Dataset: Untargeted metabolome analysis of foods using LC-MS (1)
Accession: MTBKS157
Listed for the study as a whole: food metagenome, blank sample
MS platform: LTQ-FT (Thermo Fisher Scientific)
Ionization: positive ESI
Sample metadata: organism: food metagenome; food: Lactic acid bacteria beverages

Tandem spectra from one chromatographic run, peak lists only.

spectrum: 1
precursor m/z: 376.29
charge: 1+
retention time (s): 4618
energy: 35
359.066 <1000>
341.172 <838>
358.233 <607>
327.096 <315>
345.246 <161>
196.895 <144>
299.331 <138>
315.987 <138>
335.325 <124>
263.302 <118>
229.756 <99>
287.343 <94>
213.128 <90>
129.022 <73>
239.142 <71>
331.318 <67>
243.201 <58>
285.034 <58>
369.875 <50>
325.872 <47>
312.977 <46>
141.035 <37>

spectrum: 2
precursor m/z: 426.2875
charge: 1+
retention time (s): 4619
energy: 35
408.132 <1000>
322.025 <154>
288.215 <153>
236.253 <145>
390.680 <103>
191.138 <100>
410.032 <93>
378.229 <85>
405.731 <76>
359.172 <68>
369.994 <49>
368.957 <45>
286.790 <42>
352.364 <34>

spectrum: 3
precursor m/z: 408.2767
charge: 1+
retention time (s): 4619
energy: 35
359.069 <1000>
285.003 <482>
341.103 <481>
390.938 <439>
390.169 <410>
368.135 <289>
391.655 <183>
127.088 <180>
247.224 <179>
159.162 <146>
337.384 <144>
376.950 <141>
172.958 <125>
185.143 <94>
265.299 <75>

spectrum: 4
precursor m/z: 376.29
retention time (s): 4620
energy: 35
359.115 <1000>
341.114 <785>
327.278 <344>
345.266 <293>
367.181 <173>
346.046 <157>
201.211 <149>
334.800 <122>
331.135 <115>
330.364 <101>
356.909 <93>
187.035 <71>
168.942 <58>
326.261 <44>
157.119 <35>
332.287 <35>
349.286 <24>

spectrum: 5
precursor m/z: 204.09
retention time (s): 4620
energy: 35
167.890 <1000>
143.893 <981>
126.000 <498>
113.972 <495>
186.091 <472>
156.034 <196>
138.011 <153>
95.883 <109>
144.951 <76>
126.905 <57>
150.002 <48>
187.033 <35>
161.979 <32>
83.988 <25>
162.907 <24>
84.876 <22>
97.033 <20>

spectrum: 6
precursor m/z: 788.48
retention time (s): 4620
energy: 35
771.111 <1000>
767.312 <100>
577.173 <63>
771.782 <49>
621.027 <42>
271.056 <39>
312.946 <38>
352.951 <38>
665.502 <37>
341.324 <34>
297.209 <26>
753.128 <26>
515.347 <25>
308.856 <24>
403.087 <23>
581.660 <22>

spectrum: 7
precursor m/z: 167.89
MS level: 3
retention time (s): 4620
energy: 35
125.979 <1000>
150.038 <655>
109.911 <461>
126.983 <238>
108.039 <151>
138.030 <144>
108.936 <59>
80.083 <59>
122.198 <47>
82.127 <44>
137.116 <30>
95.878 <29>

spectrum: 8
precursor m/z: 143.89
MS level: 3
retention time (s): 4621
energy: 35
126.031 <1000>

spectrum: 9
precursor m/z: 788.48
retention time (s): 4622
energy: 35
771.320 <1000>
616.836 <64>
751.954 <55>
313.084 <55>
667.426 <54>
727.301 <54>
532.945 <52>
586.633 <51>
445.102 <44>
665.383 <43>
269.204 <42>
356.977 <33>
397.178 <31>
639.292 <29>
489.204 <29>
595.681 <24>
225.110 <23>

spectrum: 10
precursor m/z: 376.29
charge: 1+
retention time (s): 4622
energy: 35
327.091 <1000>
359.099 <914>
341.355 <737>
358.301 <550>
367.034 <196>
258.238 <181>
277.126 <177>
345.018 <159>
322.721 <111>
325.090 <102>
356.197 <99>
261.316 <97>
183.158 <90>
272.089 <84>
285.019 <84>
313.196 <82>
132.136 <76>
154.925 <64>
229.171 <62>
253.012 <62>
268.764 <60>
163.132 <56>

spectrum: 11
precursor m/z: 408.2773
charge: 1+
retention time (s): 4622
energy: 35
390.189 <1000>
391.273 <837>
341.307 <723>
318.882 <313>
231.150 <309>
372.995 <308>
265.257 <266>
200.031 <253>
131.018 <148>
133.047 <140>
227.182 <133>
399.957 <129>
183.161 <118>
297.316 <113>
323.325 <113>
285.228 <90>
205.093 <81>
367.035 <80>
311.159 <76>
343.109 <70>
249.202 <67>
246.032 <55>

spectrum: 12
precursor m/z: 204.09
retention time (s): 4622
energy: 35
143.988 <1000>
167.974 <939>
113.990 <533>
125.953 <467>
186.099 <400>
137.944 <274>
156.071 <113>
95.957 <105>
126.913 <86>
110.059 <61>
144.990 <58>
96.989 <51>
150.115 <36>
174.110 <34>
84.889 <27>
121.936 <23>

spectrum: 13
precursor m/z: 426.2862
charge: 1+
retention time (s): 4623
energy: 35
408.185 <1000>
409.127 <211>
197.190 <122>
409.736 <119>
213.146 <113>
354.945 <111>
377.386 <105>
177.141 <102>
341.319 <93>
418.485 <89>
379.189 <82>
348.812 <82>
239.168 <79>
411.495 <65>
290.254 <63>
362.881 <60>
223.013 <54>
244.949 <51>
186.940 <50>
390.332 <28>

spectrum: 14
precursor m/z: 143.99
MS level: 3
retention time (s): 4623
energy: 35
125.994 <1000>

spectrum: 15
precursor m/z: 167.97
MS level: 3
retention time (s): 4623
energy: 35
125.890 <1000>
150.022 <803>
109.924 <484>
138.000 <379>
121.908 <107>
126.714 <80>
108.032 <68>
109.048 <63>
97.912 <53>
124.892 <48>
81.861 <29>

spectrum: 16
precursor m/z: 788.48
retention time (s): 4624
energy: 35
771.204 <1000>
277.255 <107>
383.402 <88>
507.350 <55>
313.188 <48>
529.132 <48>
579.373 <46>
667.287 <46>
753.120 <42>
683.025 <41>
447.368 <39>
683.808 <39>
299.329 <37>
577.151 <32>
771.938 <30>
264.948 <29>
396.924 <29>
269.307 <27>
305.292 <26>
353.392 <24>
532.818 <23>

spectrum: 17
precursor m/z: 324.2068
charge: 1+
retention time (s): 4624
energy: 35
268.140 <1000>
212.131 <48>

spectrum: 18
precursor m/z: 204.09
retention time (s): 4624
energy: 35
143.924 <1000>
168.009 <939>
186.080 <557>
126.008 <513>
113.983 <499>
138.004 <349>
156.028 <163>
95.949 <126>
126.983 <68>
145.006 <55>
150.035 <54>
162.093 <53>
83.914 <46>
187.043 <30>
174.051 <20>

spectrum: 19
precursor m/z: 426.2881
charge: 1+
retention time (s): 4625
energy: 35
408.198 <1000>
394.808 <308>
365.367 <282>
263.242 <205>
204.106 <189>
362.370 <181>
339.191 <148>
409.286 <146>
374.244 <138>
308.094 <132>
187.224 <117>
417.294 <116>
310.348 <109>
152.836 <99>
375.317 <92>
329.332 <84>
383.258 <74>
334.245 <69>
256.249 <35>

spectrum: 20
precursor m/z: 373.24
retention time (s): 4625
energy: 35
355.315 <1000>
337.358 <190>
279.216 <160>
354.665 <139>
345.322 <110>
299.164 <74>
255.176 <68>
228.898 <51>
283.351 <46>
253.231 <45>
269.204 <45>
171.072 <43>
323.979 <42>
285.697 <42>
312.970 <42>
233.090 <40>
329.045 <38>
276.753 <33>
356.088 <32>
339.373 <27>
257.212 <26>
331.936 <25>

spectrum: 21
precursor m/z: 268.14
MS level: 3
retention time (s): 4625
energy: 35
212.109 <1000>
251.909 <24>

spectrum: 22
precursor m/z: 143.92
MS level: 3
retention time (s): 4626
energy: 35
125.910 <1000>

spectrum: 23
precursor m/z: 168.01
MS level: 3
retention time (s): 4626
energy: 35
125.897 <1000>
109.943 <803>
150.084 <768>
137.810 <233>
127.066 <144>
109.010 <125>
121.982 <80>
124.871 <25>

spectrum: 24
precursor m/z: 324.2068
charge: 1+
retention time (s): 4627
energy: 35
268.218 <1000>
212.053 <22>

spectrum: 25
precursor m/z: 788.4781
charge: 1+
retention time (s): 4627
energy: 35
771.321 <1000>
772.371 <717>
314.018 <104>
255.139 <100>
400.918 <91>
535.234 <70>
727.301 <60>
529.274 <57>
441.416 <53>
397.881 <47>
313.069 <46>
270.011 <45>
613.525 <45>
753.253 <44>
369.279 <43>
697.335 <43>
554.045 <39>
709.295 <39>
341.019 <37>
492.276 <36>
388.905 <31>
641.109 <31>

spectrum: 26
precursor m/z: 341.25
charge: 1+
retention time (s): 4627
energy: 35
323.283 <1000>
305.280 <74>
247.285 <46>
161.088 <21>

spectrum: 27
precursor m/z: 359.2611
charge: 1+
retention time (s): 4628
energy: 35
341.258 <1000>
251.265 <154>
323.290 <88>
265.286 <80>
313.199 <47>
247.164 <25>
225.224 <24>
263.162 <24>
344.040 <24>
284.311 <23>
197.076 <22>

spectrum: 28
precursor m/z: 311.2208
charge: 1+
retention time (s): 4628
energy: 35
293.252 <1000>
253.201 <172>
163.118 <160>
302.802 <114>
210.815 <98>
157.172 <82>
227.274 <71>
148.981 <64>
235.081 <60>
160.941 <59>
239.236 <54>
265.252 <44>
218.081 <38>
275.250 <36>
229.198 <35>
256.247 <34>

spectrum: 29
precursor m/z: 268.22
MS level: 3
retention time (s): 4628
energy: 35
212.066 <1000>
252.126 <66>

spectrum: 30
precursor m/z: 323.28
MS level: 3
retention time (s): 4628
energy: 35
305.195 <1000>
239.147 <252>
247.143 <217>
168.936 <166>
245.256 <127>
139.066 <104>
156.932 <100>
294.956 <84>
197.123 <78>
126.916 <70>
190.996 <63>
106.822 <61>
155.004 <60>
209.113 <60>
135.211 <57>
306.731 <55>
267.192 <55>
287.318 <52>
263.563 <51>
137.031 <49>
281.204 <49>
170.983 <49>

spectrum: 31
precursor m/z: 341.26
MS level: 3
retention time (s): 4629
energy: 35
323.236 <1000>
172.899 <167>
247.322 <142>
233.190 <107>
121.152 <79>
201.022 <63>
305.219 <58>
137.001 <52>
299.068 <50>
191.312 <42>
251.416 <42>
248.287 <36>
159.051 <34>
185.242 <33>
135.373 <29>

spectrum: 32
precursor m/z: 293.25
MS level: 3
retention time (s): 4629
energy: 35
275.256 <1000>
235.132 <271>
250.989 <109>
265.298 <90>
136.978 <75>
193.283 <75>
183.101 <62>
155.072 <58>
197.160 <52>
173.116 <50>
138.918 <48>
149.115 <46>
247.205 <45>
224.711 <42>
257.330 <36>
216.992 <31>
136.053 <29>
151.170 <27>
221.320 <26>
186.883 <25>
230.986 <24>
81.268 <23>

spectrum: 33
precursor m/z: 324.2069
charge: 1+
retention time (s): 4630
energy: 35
268.224 <1000>
212.195 <40>

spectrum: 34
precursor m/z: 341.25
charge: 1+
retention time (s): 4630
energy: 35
323.259 <1000>
247.257 <58>
305.280 <33>
135.112 <30>
188.976 <29>
165.171 <27>
150.970 <27>
299.118 <24>
183.088 <23>
285.313 <23>
223.178 <23>
149.090 <21>
257.124 <21>

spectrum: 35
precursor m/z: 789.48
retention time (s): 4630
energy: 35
772.330 <1000>
771.271 <991>
727.776 <146>
684.487 <107>
269.176 <90>
621.413 <89>
446.007 <78>
251.309 <66>
577.394 <65>
403.252 <62>
309.282 <61>
683.352 <59>
455.089 <59>
753.392 <51>
343.269 <48>
358.095 <48>
328.376 <44>
442.061 <40>
485.146 <39>
609.962 <38>
729.982 <38>
277.294 <34>

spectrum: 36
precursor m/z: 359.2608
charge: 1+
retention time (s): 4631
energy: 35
341.231 <1000>
251.188 <141>
265.145 <72>
247.283 <48>
315.373 <28>
131.096 <25>
289.271 <22>
309.172 <20>

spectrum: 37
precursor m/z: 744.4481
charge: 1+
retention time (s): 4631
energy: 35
727.223 <1000>
400.936 <95>
507.222 <80>
397.316 <65>
357.052 <47>
567.004 <34>
603.720 <30>
683.847 <28>
269.092 <27>
491.244 <27>
385.223 <27>
566.122 <26>
497.053 <25>
727.876 <25>
445.127 <24>
683.196 <23>
383.293 <22>

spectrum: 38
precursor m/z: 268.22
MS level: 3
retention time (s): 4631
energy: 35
212.068 <1000>
252.180 <74>
253.373 <23>

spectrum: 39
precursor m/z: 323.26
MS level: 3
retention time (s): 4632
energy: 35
305.306 <1000>
245.299 <412>
247.366 <339>
183.114 <288>
197.154 <259>
193.324 <189>
169.420 <183>
121.188 <160>
241.070 <142>
149.039 <130>
255.112 <127>
287.224 <127>
253.125 <112>
209.250 <110>
191.105 <105>
281.336 <98>
107.046 <95>
307.150 <88>
205.185 <76>
295.432 <71>
118.973 <68>
133.205 <68>

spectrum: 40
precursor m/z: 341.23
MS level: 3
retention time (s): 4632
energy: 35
323.188 <1000>
229.420 <213>
285.561 <199>
251.522 <185>
233.233 <173>
241.282 <95>
305.421 <90>
173.053 <85>
176.623 <57>
144.853 <54>
255.058 <48>
247.143 <45>
239.367 <44>
94.473 <44>

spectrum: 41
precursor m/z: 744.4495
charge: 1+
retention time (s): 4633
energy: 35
727.274 <1000>
269.102 <153>
488.879 <142>
683.574 <134>
343.342 <102>
638.550 <92>
491.580 <70>
297.147 <57>
313.124 <54>
419.393 <52>
445.223 <49>
489.560 <49>
308.844 <49>
610.195 <48>
639.547 <46>
623.794 <45>
392.861 <43>

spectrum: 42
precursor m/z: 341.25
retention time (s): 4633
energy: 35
323.328 <1000>
247.251 <49>
305.274 <27>
231.161 <25>
148.949 <22>

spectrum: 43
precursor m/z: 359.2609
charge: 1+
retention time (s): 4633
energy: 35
341.329 <1000>
251.279 <127>
315.279 <43>
247.175 <43>
317.248 <34>
264.806 <30>
277.308 <26>
331.032 <25>
151.163 <23>
205.012 <21>

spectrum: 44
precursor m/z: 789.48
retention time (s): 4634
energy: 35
771.525 <1000>
772.327 <710>
263.068 <132>
768.283 <87>
489.176 <74>
299.367 <70>
353.170 <66>
667.702 <62>
785.312 <57>
442.181 <54>
772.961 <52>
560.558 <41>
445.198 <40>
491.109 <37>
343.135 <29>
323.008 <29>
727.577 <26>
742.783 <26>
728.193 <26>
668.334 <25>

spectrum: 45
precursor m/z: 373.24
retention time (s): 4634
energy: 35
355.060 <1000>
279.206 <154>
145.023 <147>
327.136 <100>
343.224 <89>
268.946 <85>
231.024 <75>
172.860 <65>
265.194 <62>
317.139 <53>
241.223 <53>
286.237 <52>
285.049 <48>
197.011 <41>
127.125 <40>
225.128 <38>
324.057 <37>
332.003 <36>
267.151 <29>
246.971 <25>
253.019 <25>

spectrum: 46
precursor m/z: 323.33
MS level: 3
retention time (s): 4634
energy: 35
305.337 <1000>
247.295 <457>
183.018 <299>
279.340 <217>
169.063 <216>
287.275 <214>
245.300 <202>
185.123 <201>
267.184 <179>
149.149 <160>
181.238 <157>
154.912 <155>
120.994 <142>
141.079 <130>
196.963 <104>
217.054 <102>
277.285 <97>
171.077 <93>
275.295 <93>
211.206 <92>
239.371 <87>
107.043 <87>

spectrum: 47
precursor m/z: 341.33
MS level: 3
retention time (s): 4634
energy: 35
323.322 <1000>
247.265 <203>
285.574 <168>
299.304 <167>
233.199 <126>
251.285 <113>
188.444 <97>
110.944 <79>
294.496 <68>
175.234 <66>
187.267 <61>
243.268 <55>
122.930 <53>
229.410 <52>
136.550 <48>
144.960 <42>
293.114 <41>

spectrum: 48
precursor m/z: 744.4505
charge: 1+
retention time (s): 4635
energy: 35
727.375 <1000>
489.372 <119>
577.009 <93>
654.642 <73>
595.137 <60>
384.751 <58>
353.023 <50>
236.838 <43>
664.530 <40>
462.992 <36>
533.003 <35>
313.334 <35>
534.185 <33>
551.473 <31>
707.283 <27>
639.408 <24>
683.204 <23>
431.009 <20>

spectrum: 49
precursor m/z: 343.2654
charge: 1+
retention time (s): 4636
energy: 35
325.253 <1000>
307.224 <26>

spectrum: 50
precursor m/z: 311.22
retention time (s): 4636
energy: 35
293.242 <1000>
275.127 <159>
239.167 <61>
253.144 <61>
183.172 <46>
269.171 <37>
168.986 <34>
229.237 <30>
211.208 <30>
251.184 <27>
195.172 <26>
270.268 <25>
197.223 <23>

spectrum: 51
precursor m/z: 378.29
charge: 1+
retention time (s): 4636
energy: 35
361.151 <1000>
360.305 <696>
369.325 <395>
343.140 <388>
271.193 <150>
133.049 <91>
337.058 <84>
341.233 <80>
205.161 <72>
223.232 <64>
153.156 <56>
160.962 <52>
242.906 <52>
342.183 <50>
305.730 <39>
329.332 <38>
127.077 <37>
334.035 <30>
289.828 <30>
259.122 <27>
216.193 <24>
248.036 <21>

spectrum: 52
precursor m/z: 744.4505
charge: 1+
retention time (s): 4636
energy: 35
728.380 <1000>
727.280 <275>
270.282 <141>
266.996 <129>
644.139 <109>
313.335 <106>
299.199 <100>
296.059 <84>
314.256 <79>
710.101 <79>
503.107 <78>
489.138 <72>
492.418 <67>
640.129 <67>
483.269 <62>
269.056 <57>
684.344 <56>
508.665 <55>
446.324 <54>
307.255 <50>
416.142 <46>
712.540 <38>

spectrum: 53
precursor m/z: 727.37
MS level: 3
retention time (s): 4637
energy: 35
637.278 <1000>
271.296 <555>
279.046 <506>
341.331 <461>
312.784 <409>
683.672 <349>
313.532 <270>
353.138 <220>
623.386 <166>
551.293 <151>
295.124 <144>
507.293 <144>
347.026 <139>
306.843 <126>
532.863 <110>
579.360 <102>
315.217 <94>
301.743 <64>

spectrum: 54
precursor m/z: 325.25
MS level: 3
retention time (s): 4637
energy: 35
307.338 <1000>
247.356 <432>
211.073 <122>
183.138 <103>
168.850 <97>
151.096 <91>
225.030 <85>
156.989 <84>
136.948 <83>
228.873 <82>
154.954 <66>
283.236 <65>
197.201 <59>
185.080 <58>
171.160 <55>
209.227 <55>
243.272 <52>
159.052 <49>
94.911 <48>
239.226 <45>
227.221 <41>
241.201 <40>

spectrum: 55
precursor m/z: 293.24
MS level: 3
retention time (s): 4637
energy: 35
275.208 <1000>
235.242 <448>
251.111 <144>
257.215 <105>
217.221 <89>
197.174 <72>
137.150 <71>
223.144 <66>
249.224 <65>
141.084 <57>
221.244 <57>
151.130 <50>
195.081 <43>
155.088 <41>
215.511 <38>
187.181 <36>
167.359 <34>
265.083 <33>
124.592 <32>
261.160 <26>
122.854 <24>
139.102 <23>

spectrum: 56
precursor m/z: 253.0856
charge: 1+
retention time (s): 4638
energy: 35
235.171 <1000>
150.993 <747>
225.189 <336>
217.030 <299>
238.168 <234>
208.127 <177>
151.998 <154>
197.080 <144>
239.149 <93>
167.022 <89>
184.841 <81>
182.057 <80>
129.027 <71>
234.087 <70>
134.947 <68>
174.803 <68>
179.213 <63>
148.917 <56>
211.270 <51>
155.002 <50>
194.955 <43>
185.981 <41>

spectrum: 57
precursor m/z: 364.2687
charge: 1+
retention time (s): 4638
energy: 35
135.171 <1000>
185.094 <739>
346.196 <737>
347.244 <534>
203.053 <413>
261.170 <398>
245.137 <382>
121.012 <302>
277.245 <302>
207.033 <256>
194.883 <230>
192.928 <223>
281.307 <176>
155.149 <171>
275.195 <155>
213.844 <152>
305.201 <152>
133.110 <130>
225.229 <126>
329.345 <97>

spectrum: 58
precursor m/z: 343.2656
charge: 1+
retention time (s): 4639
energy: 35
325.262 <1000>
307.222 <37>

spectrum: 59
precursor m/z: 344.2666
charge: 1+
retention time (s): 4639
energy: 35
328.217 <1000>
275.144 <781>
329.162 <503>
207.166 <231>
251.081 <208>
310.347 <202>
279.284 <197>
297.117 <171>
169.059 <92>
86.873 <85>
337.204 <82>
203.070 <72>
260.305 <71>
175.054 <66>
310.974 <62>
163.142 <59>
208.974 <59>
222.821 <54>
227.274 <50>
225.091 <42>

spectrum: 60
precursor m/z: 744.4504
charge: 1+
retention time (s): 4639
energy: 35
728.326 <1000>
727.401 <173>
647.833 <48>
299.293 <48>
684.471 <45>
342.888 <43>
624.185 <33>
269.112 <21>
357.052 <21>

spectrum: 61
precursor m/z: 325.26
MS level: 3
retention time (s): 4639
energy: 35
307.237 <1000>
247.264 <334>
137.047 <124>
211.139 <86>
128.908 <86>
185.031 <84>
225.168 <83>
243.168 <77>
169.131 <73>
123.010 <72>
183.221 <65>
151.030 <64>
283.307 <56>
171.005 <53>
155.105 <46>
94.955 <45>
223.027 <41>
158.988 <39>
165.039 <38>
197.073 <33>
109.085 <31>
289.321 <29>

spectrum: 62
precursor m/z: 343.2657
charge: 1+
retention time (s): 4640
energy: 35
325.331 <1000>
307.187 <25>

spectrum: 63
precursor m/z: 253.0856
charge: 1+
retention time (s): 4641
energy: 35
235.171 <1000>
151.065 <854>
165.185 <250>
217.114 <228>
207.204 <161>
225.137 <157>
193.073 <135>
161.108 <132>
128.992 <122>
183.105 <118>
197.229 <107>
210.948 <99>
231.814 <70>
189.052 <66>
125.008 <60>
155.000 <57>
121.040 <49>
179.951 <46>
127.074 <43>
110.914 <39>
185.231 <36>
162.893 <34>
